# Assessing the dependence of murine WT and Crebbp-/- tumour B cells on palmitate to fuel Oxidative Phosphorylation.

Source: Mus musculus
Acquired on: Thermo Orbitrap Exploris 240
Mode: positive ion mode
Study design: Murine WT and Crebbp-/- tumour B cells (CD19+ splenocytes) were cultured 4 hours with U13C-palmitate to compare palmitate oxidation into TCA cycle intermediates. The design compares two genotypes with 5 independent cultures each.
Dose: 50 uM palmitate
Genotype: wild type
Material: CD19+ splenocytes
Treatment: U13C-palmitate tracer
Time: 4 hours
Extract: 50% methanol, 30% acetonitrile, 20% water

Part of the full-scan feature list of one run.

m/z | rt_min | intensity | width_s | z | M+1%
391.103 | 8.45 | 7.2e4 | 18 | - | -
306.033 | 8.45 | 7.1e4 | 9 | - | -
214.029 | 8.45 | 6.2e4 | 7 | - | -
443.083 | 8.45 | 5.5e4 | 6 | - | -
291.058 | 8.45 | 5.4e4 | 6 | - | -
82.053 | 8.45 | 5.0e4 | 108 | - | -
367.102 | 8.45 | 4.9e4 | 15 | - | -
72.081 | 8.45 | 4.8e4 | 18 | - | -
212.116 | 8.45 | 4.2e4 | 12 | - | -
213.025 | 8.45 | 4.2e4 | 6 | - | -
312.054 | 8.45 | 4.1e4 | 4 | - | -
181.019 | 8.46 | 1.2e5 | 15 | - | -
91.050 | 8.46 | 9.3e4 | 8 | - | -
156.027 | 8.46 | 8.2e4 | 7 | - | -
117.038 | 8.46 | 7.6e4 | 11 | - | -
441.077 | 8.46 | 7.5e4 | 6 | - | -
151.087 | 8.46 | 5.4e4 | 54 | - | -
329.018 | 8.46 | 4.3e4 | 10 | - | -
310.046 | 8.46 | 4.3e4 | 7 | - | -
289.052 | 8.46 | 4.2e4 | 9 | - | -
333.028 | 8.46 | 4.1e4 | 10 | - | -
170.081 | 8.46 | 4.1e4 | 11 | - | -
148.060 | 8.48 | 9.9e5 | 3 | - | -
330.021 | 8.48 | 4.7e4 | 9 | - | -
504.180 | 8.48 | 4.6e4 | 7 | - | -
212.090 | 8.49 | 4.3e5 | 19 | - | -
178.009 | 8.49 | 4.2e5 | 14 | - | -
389.097 | 8.49 | 1.3e5 | 16 | - | -
179.012 | 8.49 | 1.2e5 | 17 | - | -
212.139 | 8.49 | 8.3e4 | 6 | - | -
392.107 | 8.49 | 5.1e4 | 16 | - | -
182.085 | 8.49 | 4.9e4 | 6 | - | -
283.227 | 8.49 | 4.4e4 | 15 | - | -
245.113 | 8.51 | 8.4e4 | 9 | - | -
212.053 | 8.51 | 7.8e4 | 11 | - | -
96.064 | 8.51 | 6.8e4 | 39 | - | -
547.228 | 8.51 | 5.0e4 | 5 | - | -
370.186 | 8.51 | 4.3e4 | 50 | - | -
148.060 | 8.52 | 1.0e6 | 7 | - | -
336.140 | 8.52 | 2.7e5 | 7 | 1 | 14
213.018 | 8.52 | 6.8e4 | 11 | - | -
318.177 | 8.52 | 6.4e4 | 8 | - | -
390.100 | 8.52 | 5.7e4 | 18 | - | -
374.096 | 8.52 | 4.3e4 | 6 | - | -
209.154 | 8.52 | 4.3e4 | 167 | - | -
358.122 | 8.54 | 3.2e5 | 8 | 1 | 14
213.101 | 8.54 | 1.1e5 | 8 | - | -
416.028 | 8.54 | 6.5e4 | 31 | - | -
265.118 | 8.54 | 4.7e4 | 27 | - | -
569.210 | 8.56 | 5.6e4 | 7 | - | -
587.750 | 8.56 | 4.9e4 | 31 | - | -
228.037 | 8.57 | 4.3e4 | 10 | - | -
450.158 | 8.60 | 8.7e4 | 7 | - | -
339.621 | 8.62 | 1.1e5 | 31 | - | -
245.074 | 8.62 | 5.9e4 | 8 | - | -
104.073 | 8.63 | 5.8e4 | 15 | - | -
251.103 | 8.63 | 4.5e4 | 62 | - | -
143.082 | 8.63 | 4.2e4 | 380 | - | -
194.085 | 8.65 | 6.6e5 | 4 | - | -
261.121 | 8.65 | 1.4e5 | 32 | - | -
205.082 | 8.65 | 5.6e4 | 8 | - | -
405.200 | 8.66 | 5.1e5 | 31 | 1 | 21
489.115 | 8.66 | 1.3e5 | 8 | - | -
434.039 | 8.66 | 5.2e4 | 30 | - | -
343.165 | 8.68 | 6.0e4 | 28 | - | -
560.079 | 8.70 | 2.3e5 | 8 | 1 | 21
582.061 | 8.70 | 7.5e4 | 8 | - | -
600.284 | 8.70 | 6.7e4 | 34 | - | -
502.728 | 8.70 | 6.6e4 | 30 | 2 | 49
686.201 | 8.70 | 4.1e4 | 88 | - | -
406.189 | 8.71 | 2.5e5 | 33 | 2 | 34
231.098 | 8.71 | 2.2e5 | 8 | 1 | 14
290.035 | 8.71 | 1.2e5 | 24 | - | -
397.184 | 8.71 | 1.0e5 | 32 | - | -
511.733 | 8.71 | 8.6e4 | 21 | 2 | 54
400.888 | 8.71 | 6.1e4 | 24 | - | -
212.054 | 8.71 | 4.1e4 | 8 | - | -
263.146 | 8.73 | 6.8e4 | 39 | - | -
685.204 | 8.73 | 5.7e4 | 68 | - | -
404.161 | 8.73 | 5.1e4 | 25 | - | -
301.147 | 8.73 | 4.1e4 | 35 | - | -
291.069 | 8.74 | 1.5e5 | 26 | - | -
162.929 | 8.74 | 7.0e4 | 24 | - | -
197.117 | 8.74 | 4.2e4 | 10 | - | -
139.018 | 8.76 | 1.5e5 | 37 | - | -
96.957 | 8.76 | 7.1e4 | 24 | - | -
347.025 | 8.76 | 6.5e4 | 9 | - | -
209.069 | 8.76 | 5.6e4 | 33 | - | -
325.043 | 8.77 | 1.9e5 | 8 | 1 | 22
215.094 | 8.77 | 1.4e5 | 7 | - | -
122.006 | 8.77 | 4.7e4 | 19 | - | -
181.122 | 8.77 | 4.4e4 | 158 | - | -
191.066 | 8.79 | 5.6e4 | 9 | - | -
262.144 | 8.79 | 4.7e4 | 64 | - | -
193.095 | 8.81 | 1.8e5 | 36 | - | -
92.071 | 8.81 | 9.1e4 | 102 | - | -
296.064 | 8.81 | 5.6e4 | 8 | - | -
630.071 | 8.82 | 2.1e5 | 8 | 1 | 26
274.057 | 8.82 | 5.0e4 | 26 | - | -
608.089 | 8.84 | 4.2e5 | 9 | 1 | 31
610.096 | 8.84 | 2.3e5 | 9 | 1 | 37
632.078 | 8.84 | 1.2e5 | 9 | 1 | 23
625.116 | 8.84 | 1.1e5 | 8 | - | -
652.053 | 8.84 | 7.8e4 | 8 | - | -
627.123 | 8.84 | 6.1e4 | 9 | - | -
654.060 | 8.84 | 4.9e4 | 7 | - | -
410.179 | 8.84 | 4.4e4 | 18 | - | -
243.134 | 8.84 | 4.1e4 | 36 | - | -
241.031 | 8.85 | 1.6e5 | 11 | - | -
212.044 | 8.85 | 1.2e5 | 8 | - | -
335.158 | 8.85 | 7.1e4 | 28 | - | -
841.159 | 8.85 | 5.9e4 | 8 | - | -
263.013 | 8.85 | 4.6e4 | 10 | - | -
137.984 | 8.85 | 4.4e4 | 21 | - | -
194.085 | 8.87 | 7.2e5 | 13 | - | -
212.034 | 8.87 | 9.5e4 | 22 | - | -
256.059 | 8.88 | 8.1e4 | 26 | - | -
275.091 | 8.88 | 6.8e4 | 28 | - | -
149.060 | 8.88 | 4.3e4 | 70 | - | -
97.991 | 8.90 | 2.0e5 | 36 | - | -
241.049 | 8.90 | 1.9e5 | 8 | - | -
159.088 | 8.90 | 1.0e5 | 8 | - | -
166.975 | 8.90 | 6.5e4 | 26 | - | -
195.138 | 8.90 | 5.2e4 | 45 | - | -
123.040 | 8.92 | 1.2e5 | 33 | - | -
128.954 | 8.92 | 1.2e5 | 22 | - | -
263.031 | 8.92 | 6.2e4 | 7 | - | -
296.052 | 8.92 | 4.7e4 | 22 | - | -
170.129 | 8.92 | 4.5e4 | 51 | - | -
202.922 | 8.93 | 4.8e4 | 18 | - | -
212.114 | 8.93 | 4.4e4 | 21 | - | -
201.112 | 8.93 | 4.1e4 | 34 | - | -
661.108 | 8.95 | 6.9e4 | 6 | - | -
527.996 | 8.95 | 4.6e4 | 8 | - | -
142.026 | 8.96 | 4.8e5 | 3 | - | -
450.019 | 8.96 | 4.0e5 | 8 | 1 | 11
472.001 | 8.96 | 1.1e5 | 8 | - | -
506.014 | 8.96 | 8.1e4 | 8 | - | -
179.064 | 8.96 | 4.2e4 | 358 | - | -
397.078 | 8.98 | 8.5e4 | 8 | - | -
421.174 | 8.98 | 8.3e4 | 37 | - | -
212.078 | 8.98 | 4.2e4 | 20 | - | -
241.986 | 8.99 | 1.4e5 | 8 | - | -
391.061 | 8.99 | 7.3e4 | 7 | - | -
263.968 | 8.99 | 6.7e4 | 6 | - | -
207.972 | 8.99 | 6.2e4 | 5 | - | -
357.123 | 8.99 | 5.7e4 | 13 | - | -
219.966 | 8.99 | 5.4e4 | 7 | - | -
780.144 | 8.99 | 5.4e4 | 7 | - | -
386.976 | 8.99 | 4.7e4 | 6 | - | -
613.020 | 8.99 | 4.1e4 | 4 | - | -
161.107 | 9.01 | 6.2e5 | 219 | - | -
185.990 | 9.01 | 2.8e5 | 8 | - | -
375.096 | 9.01 | 2.8e5 | 7 | - | -
591.038 | 9.01 | 1.3e5 | 7 | - | -
216.066 | 9.01 | 8.0e4 | 39 | - | -
732.058 | 9.01 | 7.0e4 | 6 | - | -
256.166 | 9.01 | 4.5e4 | 36 | - | -
348.991 | 9.01 | 4.2e4 | 6 | - | -
538.097 | 9.01 | 4.2e4 | 6 | - | -
394.189 | 9.01 | 4.2e4 | 16 | - | -
327.009 | 9.03 | 2.8e5 | 8 | - | -
221.000 | 9.03 | 1.8e5 | 7 | - | -
364.994 | 9.03 | 1.8e5 | 7 | - | -
468.028 | 9.03 | 9.3e4 | 6 | - | -
342.974 | 9.03 | 8.0e4 | 6 | - | -
656.253 | 9.03 | 7.8e4 | 8 | - | -
205.022 | 9.03 | 7.8e4 | 7 | - | -
453.074 | 9.03 | 5.6e4 | 8 | - | -
362.019 | 9.03 | 5.4e4 | 5 | - | -
397.686 | 9.03 | 4.7e4 | 34 | - | -
349.054 | 9.03 | 4.5e4 | 10 | - | -
616.288 | 9.03 | 4.2e4 | 8 | - | -
446.986 | 9.03 | 4.1e4 | 5 | - | -
164.008 | 9.04 | 7.9e5 | 10 | - | -
569.056 | 9.04 | 3.7e5 | 9 | 1 | 16
710.075 | 9.04 | 1.9e5 | 7 | - | -
462.012 | 9.04 | 1.6e5 | 5 | - | -
635.153 | 9.04 | 1.5e5 | 7 | - | -
589.029 | 9.04 | 8.2e4 | 4 | - | -
657.135 | 9.04 | 7.3e4 | 5 | - | -
446.034 | 9.04 | 7.2e4 | 4 | - | -
609.048 | 9.04 | 5.3e4 | 4 | - | -
305.027 | 9.06 | 9.0e5 | 7 | - | -
565.084 | 9.06 | 5.7e5 | 6 | 1 | 8
446.047 | 9.06 | 4.8e5 | 6 | - | -
343.012 | 9.06 | 4.6e5 | 7 | - | -
466.021 | 9.06 | 3.6e5 | 6 | - | -
212.090 | 9.06 | 3.4e5 | 20 | - | -
494.134 | 9.06 | 3.2e5 | 7 | - | -
706.103 | 9.06 | 1.9e5 | 5 | - | -
587.066 | 9.06 | 1.7e5 | 5 | - | -
516.115 | 9.06 | 1.4e5 | 7 | - | -
320.993 | 9.06 | 1.2e5 | 6 | - | -
488.003 | 9.06 | 1.1e5 | 6 | - | -
851.094 | 9.06 | 1.0e5 | 5 | - | -
728.086 | 9.06 | 9.8e4 | 4 | - | -
607.040 | 9.06 | 9.3e4 | 5 | - | -
347.229 | 9.06 | 8.0e4 | 5 | - | -
120.966 | 9.06 | 7.9e4 | 35 | - | -
554.100 | 9.06 | 7.9e4 | 5 | - | -
730.049 | 9.06 | 7.6e4 | 5 | - | -
252.049 | 9.06 | 6.6e4 | 7 | - | -
207.107 | 9.06 | 6.6e4 | 8 | - | -
564.202 | 9.06 | 5.1e4 | 4 | - | -
611.012 | 9.06 | 4.3e4 | 7 | - | -
326.997 | 9.06 | 4.2e4 | 5 | - | -
179.982 | 9.06 | 4.1e4 | 9 | - | -
194.085 | 9.07 | 1.0e6 | 15 | - | -
212.102 | 9.07 | 4.5e5 | 32 | - | -
220.004 | 9.07 | 3.6e5 | 8 | - | -
559.158 | 9.07 | 3.2e5 | 6 | 1 | 24
431.092 | 9.07 | 1.6e5 | 7 | - | -
395.161 | 9.07 | 8.7e4 | 8 | - | -
212.073 | 9.07 | 6.0e4 | 5 | - | -
637.136 | 9.07 | 5.3e4 | 12 | - | -
80.037 | 9.07 | 4.7e4 | 133 | - | -
236.128 | 9.07 | 4.5e4 | 47 | - | -
545.987 | 9.09 | 1.3e5 | 6 | - | -
380.174 | 9.09 | 4.4e4 | 19 | - | -
247.094 | 9.09 | 4.4e4 | 11 | - | -
639.125 | 9.10 | 4.2e5 | 4 | 1 | 16
299.970 | 9.10 | 2.5e5 | 5 | - | -
422.979 | 9.10 | 2.3e5 | 4 | - | -
401.918 | 9.10 | 1.7e5 | 3 | - | -
283.967 | 9.10 | 9.6e4 | 4 | - | -
379.937 | 9.12 | 3.7e5 | 5 | - | -
502.945 | 9.12 | 2.8e5 | 4 | - | -
261.985 | 9.12 | 9.3e4 | 4 | - | -
600.922 | 9.12 | 9.0e4 | 3 | - | -
579.862 | 9.12 | 6.1e4 | 4 | - | -
457.927 | 9.12 | 5.7e4 | 4 | - | -
481.885 | 9.13 | 2.4e5 | 6 | - | -
599.836 | 9.13 | 9.9e4 | 9 | - | -
240.003 | 9.13 | 6.9e4 | 6 | - | -
519.869 | 9.13 | 4.8e4 | 7 | - | -
697.813 | 9.13 | 4.2e4 | 6 | - | -
459.903 | 9.15 | 1.0e6 | 6 | 1 | 5
435.957 | 9.15 | 5.8e4 | 6 | - | -
587.249 | 9.15 | 4.2e4 | 5 | - | -
116.011 | 9.18 | 1.6e5 | 11 | - | -
392.915 | 9.18 | 1.5e5 | 12 | - | -
294.938 | 9.18 | 1.2e5 | 11 | - | -
399.904 | 9.18 | 6.4e4 | 12 | - | -
636.760 | 9.18 | 5.1e4 | 12 | - | -
801.849 | 9.18 | 4.4e4 | 11 | - | -
400.901 | 9.20 | 2.2e5 | 14 | - | -
98.984 | 9.20 | 2.1e5 | 10 | - | -
507.919 | 9.20 | 1.4e5 | 13 | - | -
653.787 | 9.20 | 1.3e5 | 14 | - | -
409.942 | 9.20 | 1.2e5 | 11 | - | -
311.965 | 9.20 | 1.0e5 | 10 | - | -
620.800 | 9.20 | 6.1e4 | 14 | - | -
196.961 | 9.21 | 2.9e5 | 10 | - | -
605.896 | 9.21 | 9.6e4 | 10 | - | -
490.892 | 9.21 | 9.3e4 | 12 | - | -
588.869 | 9.21 | 9.2e4 | 9 | - | -
703.872 | 9.21 | 6.1e4 | 12 | - | -
433.887 | 9.23 | 9.1e5 | 20 | 1 | 5
658.742 | 9.23 | 9.3e4 | 20 | - | -
556.794 | 9.24 | 1.3e5 | 24 | - | -
213.988 | 9.24 | 6.4e4 | 10 | - | -
710.791 | 9.24 | 4.9e4 | 20 | - | -
727.819 | 9.26 | 5.4e4 | 21 | - | -
573.820 | 9.27 | 1.6e5 | 23 | 1 | 14
514.838 | 9.29 | 2.6e5 | 21 | - | -
353.921 | 9.29 | 2.2e5 | 34 | - | -
531.864 | 9.29 | 2.2e5 | 24 | - | -
629.841 | 9.29 | 1.3e5 | 23 | - | -
612.814 | 9.29 | 7.6e4 | 22 | - | -
811.730 | 9.29 | 4.2e4 | 25 | - | -
540.834 | 9.30 | 1.1e5 | 27 | - | -
476.827 | 9.30 | 8.4e4 | 33 | - | -
626.816 | 9.32 | 7.7e4 | 34 | - | -
336.894 | 9.33 | 6.8e5 | 33 | 1 | 6
654.771 | 9.33 | 2.5e5 | 28 | 1 | 11
438.843 | 9.35 | 9.1e5 | 26 | 1 | 5
528.839 | 9.35 | 1.8e5 | 41 | - | -
218.943 | 9.35 | 8.0e4 | 25 | - | -
454.817 | 9.35 | 6.6e4 | 27 | - | -
671.798 | 9.35 | 5.4e4 | 24 | - | -
324.059 | 9.37 | 8.5e4 | 19 | - | -
634.797 | 9.37 | 6.9e4 | 26 | - | -
430.862 | 9.38 | 3.3e5 | 47 | - | -
447.068 | 9.38 | 3.0e5 | 7 | 1 | 18
414.897 | 9.38 | 1.0e5 | 27 | - | -
631.150 | 9.38 | 8.8e4 | 9 | 1 | 25
627.949 | 9.40 | 1.6e5 | 25 | - | -
536.819 | 9.40 | 1.2e5 | 23 | - | -
732.774 | 9.41 | 4.6e4 | 22 | - | -
414.884 | 9.43 | 2.6e5 | 46 | 1 | 13
460.825 | 9.43 | 1.9e5 | 27 | - | -
215.094 | 9.43 | 1.1e5 | 9 | - | -
562.816 | 9.43 | 4.5e4 | 27 | - | -
649.930 | 9.44 | 1.0e5 | 26 | - | -
493.854 | 9.44 | 5.5e4 | 31 | - | -
554.818 | 9.44 | 4.3e4 | 30 | - | -
74.096 | 9.46 | 2.7e5 | 17 | - | -
578.776 | 9.46 | 1.3e5 | 27 | - | -
676.753 | 9.46 | 1.1e5 | 25 | - | -
358.876 | 9.49 | 3.2e5 | 38 | - | -
498.809 | 9.52 | 7.1e4 | 38 | - | -
396.861 | 9.52 | 6.9e4 | 38 | - | -
338.342 | 9.52 | 6.2e4 | 257 | - | -
534.856 | 9.52 | 4.6e4 | 25 | - | -
373.912 | 9.54 | 1.1e5 | 60 | - | -
256.928 | 9.54 | 4.4e4 | 25 | - | -
456.841 | 9.55 | 4.3e4 | 51 | - | -
584.089 | 9.58 | 3.8e5 | 7 | 1 | 26
665.040 | 9.58 | 5.8e4 | 8 | - | -
460.868 | 9.58 | 5.3e4 | 22 | - | -
558.802 | 9.58 | 4.5e4 | 31 | - | -
405.010 | 9.60 | 1.9e5 | 12 | 1 | 16
589.045 | 9.60 | 1.1e5 | 8 | 1 | 35
338.902 | 9.60 | 9.6e4 | 40 | - | -
436.879 | 9.60 | 7.7e4 | 35 | - | -
648.798 | 9.60 | 6.5e4 | 38 | - | -
567.062 | 9.60 | 4.1e4 | 7 | - | -
472.818 | 9.61 | 4.7e4 | 36 | - | -
570.795 | 9.63 | 8.9e4 | 37 | - | -
550.821 | 9.66 | 6.3e4 | 39 | - | -
206.138 | 9.66 | 4.9e4 | 41 | - | -
452.844 | 9.68 | 1.1e5 | 44 | - | -
416.873 | 9.69 | 6.9e4 | 33 | - | -
698.735 | 9.69 | 4.1e4 | 30 | - | -
527.996 | 9.71 | 5.0e4 | 42 | - | -
226.107 | 9.71 | 4.2e4 | 150 | - | -
194.085 | 9.72 | 6.7e5 | 16 | - | -
212.089 | 9.72 | 2.4e5 | 21 | - | -
364.065 | 9.72 | 2.0e5 | 8 | - | -
240.925 | 9.72 | 1.5e5 | 59 | - | -
639.125 | 9.72 | 6.1e4 | 40 | - | -
332.885 | 9.74 | 9.3e4 | 56 | - | -
543.973 | 9.75 | 5.3e4 | 49 | - | -
386.047 | 9.75 | 4.2e4 | 7 | - | -
422.036 | 9.77 | 2.2e5 | 14 | 1 | 24
478.835 | 9.77 | 1.4e5 | 34 | - | -
357.934 | 9.78 | 7.9e4 | 43 | - | -
215.094 | 9.80 | 1.3e5 | 21 | - | -
426.992 | 9.80 | 8.0e4 | 12 | - | -
569.964 | 9.80 | 6.7e4 | 42 | - | -
436.866 | 9.80 | 6.7e4 | 48 | - | -
549.990 | 9.80 | 5.6e4 | 37 | - | -
500.817 | 9.80 | 5.1e4 | 44 | - | -
380.858 | 9.81 | 1.8e5 | 50 | - | -
591.946 | 9.81 | 5.6e4 | 41 | - | -
641.950 | 9.81 | 4.1e4 | 48 | - | -
242.642 | 9.83 | 5.1e5 | 9 | 2 | 26
329.280 | 9.83 | 4.2e4 | 105 | - | -
171.117 | 9.83 | 4.1e4 | 6 | - | -
354.867 | 9.88 | 7.6e4 | 89 | - | -
489.998 | 9.88 | 7.5e4 | 60 | - | -
418.843 | 9.88 | 6.4e4 | 36 | - | -
275.935 | 9.89 | 1.4e5 | 109 | - | -
332.054 | 9.89 | 1.4e5 | 111 | - | -
170.118 | 9.89 | 4.1e4 | 55 | - | -
452.013 | 9.91 | 1.1e5 | 45 | - | -
458.861 | 9.91 | 4.5e4 | 44 | - | -
212.088 | 9.92 | 2.6e5 | 16 | - | -
744.083 | 9.92 | 5.5e4 | 11 | - | -
360.884 | 9.92 | 5.3e4 | 35 | - | -
271.227 | 9.96 | 5.7e4 | 23 | - | -
300.984 | 9.96 | 5.0e4 | 118 | - | -
95.061 | 9.97 | 8.4e5 | 26 | - | -
529.985 | 9.97 | 1.6e5 | 47 | - | -
194.085 | 10.00 | 7.6e5 | 16 | 1 | 12
508.003 | 10.00 | 6.2e5 | 41 | - | -
85.076 | 10.00 | 5.6e4 | 36 | - | -
331.202 | 10.00 | 4.5e4 | 66 | - | -
509.007 | 10.06 | 8.1e4 | 36 | - | -
212.137 | 10.06 | 5.9e4 | 117 | - | -
316.961 | 10.06 | 4.9e4 | 70 | - | -
291.082 | 10.08 | 2.0e5 | 8 | - | -
198.622 | 10.08 | 9.7e4 | 60 | - | -
199.128 | 10.08 | 8.7e4 | 51 | - | -
134.045 | 10.08 | 5.4e4 | 8 | - | -
313.064 | 10.10 | 9.7e4 | 8 | - | -
404.026 | 10.10 | 6.9e4 | 17 | - | -
212.088 | 10.11 | 2.9e5 | 12 | - | -
238.038 | 10.14 | 8.7e4 | 8 | - | -
175.133 | 10.16 | 4.5e4 | 15 | - | -
240.123 | 10.16 | 4.4e4 | 223 | - | -
529.973 | 10.16 | 4.4e4 | 22 | - | -
613.160 | 10.24 | 1.9e5 | 8 | 1 | 35
543.142 | 10.24 | 4.8e4 | 133 | - | -
206.152 | 10.25 | 7.0e4 | 12 | - | -
95.061 | 10.27 | 9.3e5 | 16 | - | -
194.085 | 10.27 | 8.1e5 | 15 | - | -
212.089 | 10.27 | 3.4e5 | 27 | - | -
212.089 | 10.27 | 3.0e5 | 32 | - | -
136.062 | 10.27 | 1.5e5 | 119 | - | -
185.112 | 10.27 | 1.1e5 | 17 | 2 | 28
206.138 | 10.27 | 4.4e4 | 15 | - | -
226.180 | 10.28 | 7.2e4 | 347 | - | -
212.099 | 10.30 | 7.0e5 | 8 | - | -
618.074 | 10.30 | 4.7e4 | 8 | - | -
100.074 | 10.31 | 4.4e4 | 48 | - | -
354.027 | 10.35 | 8.0e4 | 9 | - | -
185.092 | 10.35 | 5.7e4 | 43 | - | -
76.076 | 10.35 | 4.9e4 | 125 | - | -
